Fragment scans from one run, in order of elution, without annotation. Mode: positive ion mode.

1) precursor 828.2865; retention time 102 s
106.0652  100, 160.0428  32, 350.1173  31, 174.0551  27, 192.0478  24, 114.0009  7, 107.0685  6, 164.0530  5, 351.1202  5, 70.0655  4

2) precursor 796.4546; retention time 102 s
106.0653  100, 285.0205  30, 350.1166  24, 174.0550  23, 160.0428  23, 192.0477  19, 156.0116  14, 114.0012  5, 107.0688  4, 164.0538  4

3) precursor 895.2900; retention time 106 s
333.0905  100, 106.0653  98, 369.1294  44, 160.0429  32, 201.0664  32, 546.1766  28, 259.0706  27, 334.0936  23, 146.0603  20, 173.0713  17

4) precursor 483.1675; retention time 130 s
106.0652  100, 239.1180  18, 160.0428  11, 222.0916  10, 107.0685  8, 267.1127  5, 89.0598  5, 240.1213  3, 194.0965  3

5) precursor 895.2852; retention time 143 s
106.0653  100, 333.0904  32, 160.0429  20, 201.0660  19, 259.0709  11, 173.0711  9, 200.0377  8, 191.0818  7, 217.0644  7, 107.0686  6

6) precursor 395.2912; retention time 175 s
395.2940  100, 107.0855  53, 81.0700  50, 159.1169  50, 95.0856  49, 93.0699  40, 125.0961  39, 147.1168  39, 121.1012  38, 253.1950  35

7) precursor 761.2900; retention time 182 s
297.1227  100, 298.1260  76, 584.2584  42, 299.1351  20, 583.2551  13, 585.2614  12, 300.1419  7, 269.1275  5, 89.0596  4, 279.1121  4

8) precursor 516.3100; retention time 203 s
125.0962  100, 107.0856  96, 99.0442  91, 227.1276  88, 81.0701  87, 95.0856  81, 109.1013  78, 93.0701  70, 149.0963  65, 121.1013  63

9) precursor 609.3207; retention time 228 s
609.3226  100, 126.0220  31, 89.0599  30, 81.0701  28, 209.1151  26, 125.0962  26, 282.2790  24, 109.1014  23, 95.0855  23, 227.1275  23

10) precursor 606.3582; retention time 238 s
106.0652  100, 174.0583  68, 191.0848  26, 160.0428  24, 128.0528  22, 333.0900  18, 324.1374  12, 235.0746  7, 344.2946  7, 201.0659  6

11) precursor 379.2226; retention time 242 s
175.0155  100, 249.0885  29, 193.0260  27, 305.1505  8, 176.0189  7, 323.1613  5, 89.0587  4, 57.0695  3, 250.0919  3

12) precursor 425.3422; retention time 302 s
71.0859  100, 57.0704  90, 425.3456  86, 95.0856  83, 81.0701  78, 69.0702  71, 85.1013  67, 109.1013  63, 93.0700  56, 83.0856  49

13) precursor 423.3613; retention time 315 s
109.1013  100, 423.3658  99, 95.0856  90, 57.0704  71, 69.0702  65, 71.0859  59, 107.0856  51, 405.3532  50, 81.0701  46, 59.0496  46

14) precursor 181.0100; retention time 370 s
116.9720  100, 139.9880  97, 140.9960  19, 98.9613  9, 125.9723  6, 148.9619  5, 164.0821  5, 57.9353  4, 171.9777  3, 140.0818  3

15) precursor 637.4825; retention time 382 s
411.3626  100, 412.3660  30, 81.0701  14, 95.0857  5

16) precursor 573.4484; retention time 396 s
233.1149  100, 573.4490  21, 234.1182  13, 261.1454  6, 193.1223  4

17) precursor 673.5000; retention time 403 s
333.1679  100, 673.5010  67, 389.2285  10, 87.0441  9, 408.2930  8, 223.0927  8, 215.9766  7, 169.1803  7, 201.9007  7, 238.2670  7

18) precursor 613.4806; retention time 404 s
301.1768  100, 613.4828  31, 162.9068  22, 302.1801  19, 164.9226  14, 411.3628  8, 178.9022  6, 329.2090  4

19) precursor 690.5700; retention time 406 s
690.5701  100, 57.0704  12, 314.1183  8, 101.0706  8, 59.0497  7, 156.1446  7

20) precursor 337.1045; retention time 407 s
337.1044  100, 90.9768  16, 172.0877  6, 158.9641  3, 226.9520  3, 64.9778  3, 296.1501  3, 213.1130  2, 250.0539  2, 73.0286  2

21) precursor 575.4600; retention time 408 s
235.1307  100, 227.2009  46, 575.4646  41, 236.1335  11, 101.0708  4, 235.1542  4

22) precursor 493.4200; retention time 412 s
493.4234  100, 90.9768  19, 162.9976  9, 158.9641  7, 64.9779  5, 287.7616  5, 89.0595  4, 95.9492  4, 140.1757  4

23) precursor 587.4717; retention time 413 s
233.1149  100, 587.4632  18, 234.1185  14, 216.9219  5, 226.9525  3, 233.1385  3, 80.9482  3, 90.9766  3

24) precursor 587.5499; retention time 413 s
587.5485  100, 233.1149  68, 234.1185  9, 216.9224  7, 90.9766  4, 80.9483  4, 64.9778  3, 261.1460  3, 438.1434  2, 160.9049  2

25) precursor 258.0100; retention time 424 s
87.9771  100, 104.0083  77, 190.0196  22, 80.9480  15, 147.0142  13, 105.0035  13, 90.9765  9, 107.0605  5, 148.0092  4, 105.0108  3

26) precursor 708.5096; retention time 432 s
495.2661  100, 439.2035  55, 551.3284  45, 496.2691  42, 607.3918  40, 383.1410  34, 663.4552  29, 608.3938  21, 552.3314  21, 440.2066  20

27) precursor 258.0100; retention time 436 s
87.9771  100, 104.0084  74, 190.0199  24, 147.0142  18, 105.0037  13, 80.9480  13, 90.9768  8, 148.0093  6, 155.9645  5, 107.0601  4

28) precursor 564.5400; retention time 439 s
262.2528  100, 282.2786  24, 310.3099  22, 263.2565  16, 280.2634  13, 94.0652  8, 309.3251  7, 281.2953  6, 250.2529  5, 546.5228  5

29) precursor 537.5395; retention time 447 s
282.2782  100, 281.2950  31, 299.3056  20, 283.2821  18, 537.5363  6

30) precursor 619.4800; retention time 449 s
164.9206  100, 142.9387  21, 209.0784  16, 283.2640  8, 619.4734  6, 210.1102  6

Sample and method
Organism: Homo sapiens
Instrument: Q Exactive
Run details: time: day 5; extract: ethanol-water (9:1); method: C18 reverse phase, positive ESI, Q Exactive; material: feces
